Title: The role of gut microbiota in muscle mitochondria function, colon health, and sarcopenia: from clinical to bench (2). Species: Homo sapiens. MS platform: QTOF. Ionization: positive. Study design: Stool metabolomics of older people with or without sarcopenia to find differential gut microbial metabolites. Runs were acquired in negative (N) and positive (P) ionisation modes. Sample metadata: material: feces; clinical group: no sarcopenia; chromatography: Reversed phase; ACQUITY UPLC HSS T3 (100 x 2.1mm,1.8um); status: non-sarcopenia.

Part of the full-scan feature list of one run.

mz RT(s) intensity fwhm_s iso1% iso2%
925.013 23 2.9e2 3 - -
130.159 26 3.4e2 9 - -
158.964 28 3.1e2 14 - -
959.959 34 2.8e2 7 - -
158.964 37 3.2e2 4 - -
141.100 41 7.1e2 2 - -
739.019 42 7.4e2 2 - -
191.076 42 6.1e2 3 - -
606.964 42 4.7e2 2 - -
679.011 42 8.1e2 2 - -
612.982 42 7.9e2 2 - -
180.894 43 8.3e2 2 - -
120.966 43 8.2e2 3 - -
464.951 43 6.7e2 2 - -
218.943 43 5.7e2 2 - -
141.040 45 4.9e2 2 - -
366.975 48 8.8e2 2 - -
136.940 48 8.9e2 2 - -
267.169 48 8.2e2 3 - -
368.065 48 7.5e2 2 - -
120.966 48 4.4e2 2 - -
253.155 49 5.6e2 3 - -
168.100 49 5.5e2 2 - -
107.127 49 5.4e2 4 - -
262.979 49 5.4e2 3 - -
152.022 49 5.3e2 2 - -
247.004 49 4.9e2 2 - -
210.158 49 4.2e2 3 - -
244.079 49 8.9e2 2 - -
175.119 50 8.9e2 3 - -
189.160 50 8.6e2 3 - -
149.107 50 7.6e2 3 - -
148.133 50 7.5e2 3 - -
117.055 50 6.1e2 3 - -
131.118 50 5.5e2 5 - -
289.140 50 4.9e2 2 - -
311.160 50 4.1e2 2 - -
256.082 50 8.4e2 2 - -
83.050 50 4.8e2 2 - -
157.133 50 3.6e2 2 - -
85.029 50 3.6e2 3 - -
246.109 51 9.2e2 2 - -
102.056 51 7.6e2 2 - -
187.181 51 5.1e2 2 - -
138.964 51 9.5e2 2 - -
155.082 51 6.4e2 2 - -
162.112 51 6.0e2 3 - -
80.948 52 9.0e2 5 - -
152.945 52 8.7e2 8 - -
87.044 52 7.2e2 3 - -
227.139 52 4.9e2 3 - -
220.120 52 7.5e2 2 - -
87.100 52 4.8e2 5 - -
130.513 52 4.2e2 3 - -
74.932 52 3.2e2 4 - -
159.028 53 8.1e2 5 - -
204.207 53 7.7e2 2 - -
225.009 53 6.3e2 2 - -
73.975 53 5.4e2 4 - -
83.493 53 9.6e2 7 - -
401.003 53 9.3e2 1 - -
116.977 53 7.9e2 3 - -
262.982 53 7.1e2 2 - -
307.013 53 7.0e2 2 - -
240.987 53 7.0e2 2 - -
247.004 53 6.9e2 2 - -
399.012 53 6.4e2 2 - -
136.049 53 6.3e2 4 - -
234.948 53 5.9e2 3 - -
91.505 53 3.5e2 3 - -
353.973 53 2.6e2 6 - -
122.500 54 8.8e2 7 - -
122.002 54 6.5e2 8 - -
130.123 54 6.4e2 3 - -
205.191 54 6.2e2 3 - -
89.108 54 6.1e2 2 - -
333.017 54 5.2e2 4 - -
244.017 54 4.3e2 2 - -
103.123 54 3.7e2 2 - -
104.993 54 8.8e2 3 - -
200.175 54 8.3e2 3 - -
74.479 54 7.5e2 7 - -
117.102 54 3.9e2 2 - -
102.999 54 3.8e2 7 - -
298.954 55 3.5e2 5 - -
169.097 56 8.4e2 2 - -
327.931 56 7.9e2 5 - -
76.076 56 5.1e2 3 - -
102.091 56 4.9e2 3 - -
137.504 56 4.7e2 12 - -
150.113 56 4.4e2 2 - -
164.920 56 4.2e2 8 - -
102.970 56 4.1e2 5 - -
162.112 56 3.6e2 3 - -
99.991 56 3.2e2 5 - -
150.059 56 3.0e2 5 - -
296.939 56 2.3e2 3 - -
226.069 56 5.6e2 5 - -
213.124 56 4.2e2 3 - -
223.021 56 3.9e2 10 - -
335.991 57 4.8e2 9 - -
138.055 57 3.9e2 3 - -
187.108 57 3.4e2 2 - -
138.000 57 8.6e2 7 - -
87.044 57 5.9e2 3 - -
241.155 57 5.4e2 3 - -
276.972 57 4.6e2 8 - -
163.986 57 4.6e2 4 - -
329.929 57 3.4e2 5 - -
168.917 58 6.5e2 5 - -
190.144 58 6.1e2 3 - -
130.087 58 5.6e2 9 - -
84.045 58 5.2e2 8 - -
186.087 58 4.9e2 5 - -
307.941 58 4.6e2 4 - -
103.039 58 3.9e2 3 - -
314.930 58 3.8e2 9 - -
62.991 58 3.2e2 7 - -
101.950 58 3.0e2 5 - -
292.950 58 9.2e2 8 - -
98.497 58 6.3e2 14 - -
214.935 58 2.6e2 3 - -
55.055 59 9.1e2 4 - -
276.134 59 8.8e2 3 - -
83.050 59 5.4e2 4 - -
135.091 59 5.3e2 4 - -
229.927 59 5.3e2 5 - -
125.071 59 4.5e2 3 - -
62.019 59 4.4e2 7 - -
61.012 59 9.4e2 14 - -
150.951 59 9.2e2 8 - -
72.938 59 3.6e2 2 - -
142.938 59 3.1e2 4 - -
209.964 60 9.3e2 11 - -
65.994 60 6.5e2 13 - -
50.973 60 4.0e2 8 - -
136.087 60 4.0e2 2 - -
148.061 60 2.7e2 3 - -
51.477 60 6.1e2 15 - -
144.048 60 4.9e2 3 - -
134.920 60 3.4e2 3 - -
255.962 60 3.3e2 4 - -
149.944 60 2.8e2 4 - -
117.055 61 8.6e2 3 - -
155.082 61 6.7e2 6 - -
98.470 61 4.3e2 9 - -
255.965 61 4.2e2 10 - -
249.979 61 3.4e2 6 - -
148.133 61 9.5e2 3 - -
91.481 61 5.2e2 12 - -
69.070 61 4.4e2 4 - -
78.014 61 4.0e2 8 - -
85.029 61 3.3e2 10 - -
192.160 62 8.5e2 3 - -
172.108 62 6.8e2 3 - -
194.962 62 6.2e2 13 - -
167.116 62 5.1e2 2 - -
195.113 62 4.9e2 2 - -
171.150 62 9.3e2 3 - -
203.139 62 8.9e2 4 - -
180.980 62 4.8e2 5 - -
333.017 62 3.8e2 5 - -
270.976 63 4.9e2 9 - -
102.128 63 6.1e2 4 - -
491.246 64 6.6e2 7 - -
381.036 64 3.0e2 4 - -
166.087 64 4.1e2 5 - -
157.133 65 7.1e2 4 - -
112.050 65 4.5e2 4 - -
182.117 65 4.2e2 5 - -
327.931 65 3.2e2 3 - -
187.180 65 4.9e2 4 - -
96.044 66 6.8e2 3 - -
186.087 67 6.7e2 3 - -
88.039 67 5.9e2 2 - -
119.050 67 9.3e2 2 - -
175.108 67 9.3e2 3 - -
332.182 67 9.1e2 2 - -
56.050 67 8.5e2 2 - -
91.055 67 8.0e2 3 - -
156.066 67 7.7e2 2 - -
212.140 67 7.2e2 3 - -
175.002 67 6.2e2 2 - -
95.049 67 5.9e2 2 - -
262.128 67 5.0e2 2 - -
170.081 67 4.9e2 6 - -
252.123 67 3.8e2 3 - -
200.176 67 3.8e2 2 - -
178.086 67 3.7e2 2 - -
231.145 68 8.4e2 2 - -
116.071 68 8.3e2 3 - -
212.095 68 6.6e2 2 - -
110.035 68 6.6e2 2 - -
119.035 68 6.5e2 2 - -
152.071 68 6.3e2 3 - -
312.144 68 6.2e2 3 - -
212.053 68 6.1e2 2 - -
128.071 68 5.9e2 2 - -
94.041 68 5.8e2 5 - -
195.114 68 5.7e2 2 - -
